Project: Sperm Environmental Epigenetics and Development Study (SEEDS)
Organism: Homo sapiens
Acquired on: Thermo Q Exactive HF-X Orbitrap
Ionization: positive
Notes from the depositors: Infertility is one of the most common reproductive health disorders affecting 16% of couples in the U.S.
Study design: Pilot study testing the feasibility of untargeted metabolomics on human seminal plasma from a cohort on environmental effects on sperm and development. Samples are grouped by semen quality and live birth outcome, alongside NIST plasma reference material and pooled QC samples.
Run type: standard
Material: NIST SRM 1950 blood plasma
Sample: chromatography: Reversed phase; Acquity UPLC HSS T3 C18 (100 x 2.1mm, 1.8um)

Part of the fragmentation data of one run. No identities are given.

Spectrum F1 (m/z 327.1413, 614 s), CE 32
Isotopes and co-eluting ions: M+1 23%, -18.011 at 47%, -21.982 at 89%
(63.995 24.0), (98.984 100.0), (121.062 41.2), (137.058 47.1), (174.993 40.2), (197.079 40.3), (291.192 66.5), (312.887 27.1)

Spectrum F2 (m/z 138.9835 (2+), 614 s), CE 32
(92.035 84.0), (97.437 100.0), (117.530 78.0), (197.348 83.3)

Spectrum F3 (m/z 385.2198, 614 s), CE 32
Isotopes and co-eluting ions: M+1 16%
(53.954 1.7), (60.902 1.5), (80.948 1.8), (114.063 1.6), (385.219 100.0)

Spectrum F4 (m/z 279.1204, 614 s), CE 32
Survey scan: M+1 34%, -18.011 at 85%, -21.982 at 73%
(67.907 9.2), (80.948 22.6), (84.959 22.1), (149.024 100.0), (190.873 18.0), (208.884 33.8), (226.891 13.7), (232.926 41.7), (233.068 23.2), (236.879 13.1), (264.871 22.4)

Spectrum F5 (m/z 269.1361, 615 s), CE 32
(79.897 20.3), (80.948 24.8), (84.960 81.6), (145.103 24.2), (191.109 55.9), (198.855 23.9), (219.102 56.3), (222.900 42.0), (237.077 46.0), (255.087 22.0), (269.139 100.0)

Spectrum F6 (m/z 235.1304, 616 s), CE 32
(51.051 6.8), (57.070 9.7), (84.960 21.2), (179.105 9.9), (188.968 10.0), (189.044 16.4), (192.915 8.4), (202.898 10.6), (206.979 7.6), (207.058 19.1), (220.908 16.6), (221.032 9.2), (235.132 100.0)

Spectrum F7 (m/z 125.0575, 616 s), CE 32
(62.936 4.4), (78.997 6.9), (92.901 36.8), (92.950 8.1), (93.013 20.8), (95.933 5.0), (97.007 12.1), (108.045 5.4), (108.941 24.0), (110.957 17.1), (111.023 100.0), (125.058 8.1)

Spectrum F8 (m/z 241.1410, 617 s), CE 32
(84.960 12.3), (105.034 21.0), (123.118 4.4), (182.943 7.0), (183.876 8.1), (183.912 100.0), (185.926 4.6), (194.972 9.0), (196.925 5.2), (201.923 38.3), (203.940 9.8), (208.984 8.9), (209.115 46.3), (211.026 5.6), (213.082 6.3), (219.935 8.8), (226.919 7.7), (227.024 21.1), (227.127 8.8), (227.938 30.2), (229.005 22.4), (229.915 6.8), (241.143 68.8)

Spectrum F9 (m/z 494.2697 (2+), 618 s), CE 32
(72.824 2.1), (104.375 2.1), (127.793 2.2), (402.180 2.3), (494.270 100.0), (965.543 5.3), (966.536 4.6)

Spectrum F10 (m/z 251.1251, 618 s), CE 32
(84.960 15.0), (98.985 13.2), (99.080 8.4), (119.086 28.3), (145.102 17.3), (161.013 12.4), (163.076 11.8), (173.011 11.8), (174.953 11.3), (188.969 43.9), (190.872 6.8), (191.106 13.5), (192.964 11.0), (205.123 24.9), (206.979 82.2), (208.989 10.1), (218.981 27.7), (219.056 14.2), (219.102 41.2), (220.944 11.3), (236.988 48.0), (251.126 100.0)

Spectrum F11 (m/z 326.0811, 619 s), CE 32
(55.935 49.7), (194.021 52.1), (203.876 41.9), (210.013 45.2), (221.886 56.9), (240.029 48.4), (280.041 100.0), (294.031 79.9), (297.952 59.2)

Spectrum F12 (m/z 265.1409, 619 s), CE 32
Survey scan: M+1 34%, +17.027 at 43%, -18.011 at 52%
(84.960 25.4), (119.083 34.3), (146.974 10.8), (190.988 13.5), (202.986 41.4), (208.883 17.1), (220.996 45.5), (227.953 13.6), (232.996 30.3), (236.957 12.3), (237.908 33.7), (251.009 27.2), (265.144 100.0)

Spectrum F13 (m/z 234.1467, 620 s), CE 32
(55.935 8.7), (72.937 4.9), (84.960 14.4), (90.947 6.8), (117.127 4.7), (145.049 23.0), (156.039 4.7), (158.976 4.6), (173.050 5.4), (174.052 14.3), (202.048 22.7), (220.027 7.4), (234.147 100.0)

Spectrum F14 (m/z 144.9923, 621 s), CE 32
(84.960 100.0), (98.987 9.2), (99.044 5.8), (102.970 8.5), (116.998 4.8)

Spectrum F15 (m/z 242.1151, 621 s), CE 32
(55.935 6.8), (165.900 5.7), (182.941 9.5), (183.912 100.0), (185.927 5.1), (196.920 9.6), (201.923 31.4), (203.938 8.0), (213.923 4.4), (219.933 6.4), (227.937 29.1), (229.916 8.5), (242.114 18.2)

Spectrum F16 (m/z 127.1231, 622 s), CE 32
(80.993 5.7), (84.081 7.0), (95.008 15.7), (99.003 13.2), (111.023 4.3), (113.019 100.0)

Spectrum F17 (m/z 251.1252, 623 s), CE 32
(75.072 4.2), (84.960 10.2), (98.984 10.3), (116.986 4.7), (146.973 4.9), (161.012 10.2), (173.011 12.7), (174.956 5.4), (188.970 29.9), (204.966 4.9), (206.980 52.5), (218.981 19.4), (219.056 6.3), (220.996 6.5), (236.992 37.3), (241.025 5.2), (251.125 100.0)

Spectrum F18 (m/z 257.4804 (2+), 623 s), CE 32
(72.938 5.8), (80.947 7.0), (84.960 20.0), (162.897 7.4), (168.930 6.1), (180.892 5.0), (182.911 5.8), (183.910 6.3), (186.939 6.2), (198.903 10.5), (200.014 5.6), (200.920 10.8), (210.951 6.6), (211.964 7.5), (214.934 10.5), (216.915 17.6), (224.917 25.6), (227.453 17.3), (229.926 5.2), (234.921 5.2), (236.455 5.4), (242.929 100.0), (243.015 6.3), (243.093 18.6), (243.932 16.3), (244.054 6.5), (260.940 15.4), (261.104 5.7)

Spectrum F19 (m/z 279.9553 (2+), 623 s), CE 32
(69.652 11.7), (77.806 11.9), (84.960 28.6), (89.607 10.2), (97.552 11.9), (99.661 11.3), (143.881 34.2), (144.891 14.3), (149.024 100.0), (161.891 23.0), (174.901 12.1), (190.891 15.8), (208.904 12.1), (221.116 20.1), (234.922 15.2), (235.891 24.6), (247.930 12.7), (253.903 14.0), (265.939 44.3)

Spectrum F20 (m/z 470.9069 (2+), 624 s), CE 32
(125.224 42.9), (203.883 100.0), (303.804 60.6), (449.892 57.9), (465.146 61.9), (467.916 75.3), (653.055 53.8)

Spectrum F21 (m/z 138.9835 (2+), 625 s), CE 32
(51.904 91.2), (52.187 100.0), (96.094 97.9)

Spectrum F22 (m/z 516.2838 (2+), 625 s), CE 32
(84.442 1.1), (220.805 1.2), (516.284 100.0), (1009.575 8.9), (1010.583 3.5)

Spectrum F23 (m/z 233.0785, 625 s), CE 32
(56.966 4.5), (84.960 24.4), (99.081 10.0), (100.991 11.4), (155.038 24.9), (156.991 5.0), (171.007 5.4), (173.049 74.4), (175.002 6.5), (183.034 7.0), (186.999 9.6), (189.017 11.8), (191.059 15.9), (201.046 100.0), (205.011 17.6), (219.022 36.9)

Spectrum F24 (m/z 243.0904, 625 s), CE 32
(84.960 14.5), (157.021 4.2), (166.948 5.8), (182.909 4.4), (183.912 10.1), (184.913 26.0), (185.913 4.5), (196.921 19.8), (196.959 5.7), (199.062 4.4), (200.922 4.7), (202.876 5.1), (202.925 7.9), (210.938 9.1), (211.064 28.7), (211.966 4.5), (214.931 8.6), (220.885 14.4), (228.938 16.3), (229.076 100.0)

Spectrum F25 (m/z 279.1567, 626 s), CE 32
(72.937 9.1), (80.948 20.7), (84.960 28.6), (123.042 16.4), (149.023 100.0), (172.860 9.6), (190.872 9.3), (208.883 32.4), (218.868 9.8), (221.116 15.6), (232.927 26.4), (233.069 23.1), (235.892 14.9), (236.877 9.5), (251.078 12.3)

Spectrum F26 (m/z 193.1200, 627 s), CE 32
(56.943 9.1), (56.965 10.1), (72.937 24.7), (74.952 5.6), (84.960 100.0), (90.948 16.5), (102.947 5.2), (102.970 7.0), (103.939 6.3), (104.964 9.9), (115.007 12.9), (116.962 24.5), (118.943 6.9), (128.956 7.4), (132.957 41.3), (133.017 29.8), (145.964 5.1), (146.968 19.4), (147.965 9.5), (150.969 12.7), (151.027 6.5), (160.952 19.0), (161.012 90.7), (164.980 11.2), (178.964 15.2), (179.023 33.5), (193.121 56.0)

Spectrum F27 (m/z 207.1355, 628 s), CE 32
(72.937 12.1), (80.948 6.0), (84.930 7.3), (84.960 41.0), (90.948 6.0), (99.081 18.5), (100.991 7.4), (102.949 6.7), (116.985 9.5), (128.957 27.2), (128.986 12.9), (144.958 5.9), (145.963 10.9), (146.968 48.0), (146.996 31.5), (149.961 6.1), (157.968 8.7), (160.947 22.5), (164.978 16.5), (165.008 15.0), (174.992 18.4), (177.955 8.7), (178.956 52.3), (192.970 54.3), (193.007 8.6), (193.036 6.1), (193.976 5.9), (207.137 100.0)

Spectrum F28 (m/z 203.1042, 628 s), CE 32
(56.021 5.6), (58.961 6.1), (70.958 9.2), (72.937 9.4), (83.085 5.7), (84.960 55.6), (90.947 5.6), (102.970 5.9), (108.940 20.1), (110.957 21.8), (126.954 8.6), (130.980 9.7), (138.951 11.7), (144.996 7.7), (156.963 35.6), (160.070 5.5), (161.011 12.9), (170.990 9.0), (171.062 8.8), (175.962 8.0), (186.049 8.1), (189.003 29.0), (189.978 8.0), (203.103 100.0)

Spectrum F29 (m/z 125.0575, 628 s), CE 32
(62.936 4.2), (78.997 6.9), (92.901 43.3), (92.949 11.5), (93.013 24.6), (97.008 12.7), (97.064 4.6), (97.077 4.1), (108.044 5.3), (108.941 25.1), (110.956 17.3), (111.023 100.0)

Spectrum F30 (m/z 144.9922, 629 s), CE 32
(84.960 100.0), (98.987 8.9), (99.044 8.0), (102.970 9.5), (116.998 5.3)

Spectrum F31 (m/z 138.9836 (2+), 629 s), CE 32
(115.103 100.0), (210.968 98.8)

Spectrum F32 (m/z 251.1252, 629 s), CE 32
(74.105 8.4), (80.948 14.9), (84.960 16.5), (98.984 14.2), (107.046 9.0), (158.993 9.4), (161.011 14.3), (173.012 25.8), (188.970 62.4), (192.966 12.2), (205.010 9.8), (206.980 100.0), (207.018 11.2), (218.979 50.7), (219.056 10.5), (236.946 11.7), (236.992 64.6)

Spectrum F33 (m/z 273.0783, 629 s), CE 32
(51.940 5.2), (67.935 10.0), (72.937 5.8), (84.960 20.1), (102.948 4.7), (182.906 7.5), (193.036 4.8), (200.918 6.9), (201.864 11.4), (202.872 16.3), (202.911 39.1), (203.881 10.6), (216.886 5.7), (218.867 25.6), (219.877 14.0), (220.883 43.0), (227.057 8.2), (227.105 6.7), (229.050 9.9), (230.907 10.4), (239.035 5.3), (240.889 5.6), (241.050 25.1), (255.090 10.6), (257.047 7.2), (258.901 56.6), (259.062 100.0)

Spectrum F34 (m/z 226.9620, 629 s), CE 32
(84.960 100.0), (90.977 33.0), (134.958 17.7), (180.963 7.0), (182.991 20.1), (194.934 7.7), (195.099 98.9), (209.116 72.9), (212.946 86.6), (212.995 14.4)

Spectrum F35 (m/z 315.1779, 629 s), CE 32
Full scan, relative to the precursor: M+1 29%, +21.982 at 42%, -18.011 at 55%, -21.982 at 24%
(84.960 3.3), (85.028 3.1), (283.047 2.6), (301.059 9.9), (302.045 12.1), (315.178 100.0)

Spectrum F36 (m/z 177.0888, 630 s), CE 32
(84.960 100.0), (98.987 5.6), (100.958 8.9), (102.970 7.9), (130.980 5.2), (132.995 4.2), (144.996 4.6)

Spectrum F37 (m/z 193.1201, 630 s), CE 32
(56.942 8.2), (56.965 8.9), (72.937 30.0), (74.952 5.6), (84.960 98.6), (88.968 4.8), (90.948 11.9), (102.947 9.4), (102.969 6.1), (103.939 4.7), (104.963 7.0), (115.007 15.7), (116.963 35.4), (118.942 6.4), (128.957 13.2), (132.957 50.9), (133.017 30.1), (134.973 6.2), (146.968 21.8), (147.965 9.5), (150.969 10.0), (151.028 5.7), (160.953 24.5), (161.012 100.0), (164.979 8.8), (178.965 17.5), (179.023 29.9), (193.120 72.6)

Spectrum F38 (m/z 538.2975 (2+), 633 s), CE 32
(82.427 1.5), (90.049 1.5), (136.977 2.0), (242.088 1.4), (245.192 1.4), (538.297 100.0), (808.316 1.8), (1053.621 8.8), (1054.601 4.0)

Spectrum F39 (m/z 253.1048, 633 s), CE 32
(84.960 100.0), (90.038 8.3), (98.986 13.1), (109.100 10.3), (123.042 18.5), (128.164 9.3), (163.006 9.8), (165.088 15.3), (224.932 20.0), (227.096 10.6), (238.873 15.7), (238.941 45.7)

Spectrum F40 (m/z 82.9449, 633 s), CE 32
(55.055 100.0), (56.050 15.8)

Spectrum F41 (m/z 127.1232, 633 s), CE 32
(80.993 5.5), (82.066 4.1), (84.081 5.5), (95.008 14.6), (99.004 13.5), (100.076 4.2), (113.019 100.0)

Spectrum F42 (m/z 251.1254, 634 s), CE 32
(75.068 8.3), (80.948 10.3), (84.960 18.7), (99.081 7.9), (161.011 20.2), (173.011 35.2), (174.953 11.6), (188.971 54.6), (191.026 8.7), (204.969 10.5), (206.981 100.0), (218.979 47.3), (219.020 12.1), (219.057 14.6), (220.998 11.4), (223.014 12.3), (236.990 67.5)

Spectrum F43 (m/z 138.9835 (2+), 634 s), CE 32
(51.321 82.2), (56.647 82.0), (110.859 80.2), (125.039 100.0)

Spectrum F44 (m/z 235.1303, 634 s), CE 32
(57.070 7.3), (84.960 17.3), (145.017 8.2), (163.029 16.1), (170.961 10.3), (179.109 8.0), (188.971 11.2), (189.045 18.2), (193.005 7.1), (203.059 7.5), (203.807 6.2), (206.930 10.6), (207.055 19.8), (220.907 9.1), (235.132 100.0)

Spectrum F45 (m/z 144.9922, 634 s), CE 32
(84.960 100.0), (98.987 8.4), (99.044 7.3), (102.970 9.3), (116.999 4.8)

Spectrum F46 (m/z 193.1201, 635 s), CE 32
(56.942 9.1), (56.965 9.2), (72.937 28.3), (74.953 5.4), (84.960 100.0), (86.953 5.1), (90.948 14.5), (102.948 8.2), (102.970 6.3), (104.963 7.8), (115.007 17.1), (116.963 34.4), (118.943 9.8), (128.957 12.2), (132.958 50.4), (133.017 26.6), (134.974 5.1), (145.964 4.9), (146.968 23.0), (147.966 9.9), (150.968 10.0), (151.029 5.1), (160.952 25.8), (161.012 100.0), (164.980 11.3), (178.964 20.4), (179.023 33.0), (193.122 27.6)

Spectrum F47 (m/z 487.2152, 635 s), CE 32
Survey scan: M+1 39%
(302.781 5.8), (332.836 4.0), (473.141 4.6), (487.216 100.0)

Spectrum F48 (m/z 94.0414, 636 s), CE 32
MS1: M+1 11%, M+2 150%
(53.039 3.1), (66.047 13.5), (67.054 4.1), (92.057 2.4), (94.041 100.0)

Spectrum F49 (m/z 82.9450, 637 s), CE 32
(55.055 100.0), (56.050 18.0), (82.945 8.3)

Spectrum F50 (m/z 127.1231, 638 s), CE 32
(80.992 4.4), (84.081 6.6), (95.008 13.7), (99.003 13.9), (111.024 4.2), (113.019 100.0)

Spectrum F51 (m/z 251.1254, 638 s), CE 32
(80.948 14.7), (84.960 21.5), (98.985 16.0), (123.118 9.5), (161.011 21.0), (173.011 29.6), (188.970 65.4), (206.980 100.0), (208.884 14.7), (218.981 34.1), (219.057 16.0), (236.992 59.7)
